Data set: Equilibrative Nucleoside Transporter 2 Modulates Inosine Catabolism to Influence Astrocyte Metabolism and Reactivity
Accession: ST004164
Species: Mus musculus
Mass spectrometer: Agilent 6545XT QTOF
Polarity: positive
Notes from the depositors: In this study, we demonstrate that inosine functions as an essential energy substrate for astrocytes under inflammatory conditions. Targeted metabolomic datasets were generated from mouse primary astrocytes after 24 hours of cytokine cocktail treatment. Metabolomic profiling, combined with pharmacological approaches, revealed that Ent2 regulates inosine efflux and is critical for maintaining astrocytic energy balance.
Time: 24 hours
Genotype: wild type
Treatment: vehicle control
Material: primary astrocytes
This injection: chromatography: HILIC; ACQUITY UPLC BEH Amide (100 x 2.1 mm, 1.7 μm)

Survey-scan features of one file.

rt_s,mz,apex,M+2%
457,710.365,2.4e4,-
457,994.106,1.8e4,-
457,709.648,1.4e4,-
457,827.754,1.3e4,-
457,710.508,1.3e4,-
457,828.757,1.1e4,-
457,993.103,9.6e3,-
457,621.320,6.6e3,-
457,621.444,6.3e3,-
457,997.901,4.8e3,-
457,621.570,4.5e3,-
457,998.101,4.4e3,-
457,621.194,4.4e3,-
457,998.302,3.3e3,-
457,997.699,3.0e3,-
457,713.218,2.6e3,-
457,831.751,2.2e3,-
457,713.075,2.0e3,-
457,998.502,2.0e3,-
457,624.193,1.6e3,-
457,831.585,1.5e3,-
457,624.066,1.4e3,-
457,997.499,1.4e3,-
457,624.317,1.3e3,-
457,1241.625,1.3e3,-
458,621.821,1.6e3,-
484,952.633,1.7e3,-
484,714.644,1.3e3,-
484,779.793,1.3e3,-
484,952.856,1.3e3,-
485,779.702,1.7e3,-
486,952.522,2.0e3,-
486,779.520,1.9e3,-
486,952.410,1.3e3,-
486,779.428,1.5e3,-
487,952.744,1.5e3,-
488,779.611,1.8e3,-
517,113.108,6.5e3,-
520,510.196,1.4e3,-
521,176.092,2.4e3,-
524,343.144,3.9e3,-
524,685.280,1.5e3,-
679,224.128,5.2e3,-
684,104.071,1.6e3,-
691,437.097,1.9e3,-
749,201.102,3.8e3,-
751,223.977,1.6e3,-
775,122.081,2.3e3,-
785,116.107,1.1e4,-
787,138.066,1.6e3,-
844,74.096,1.3e3,-
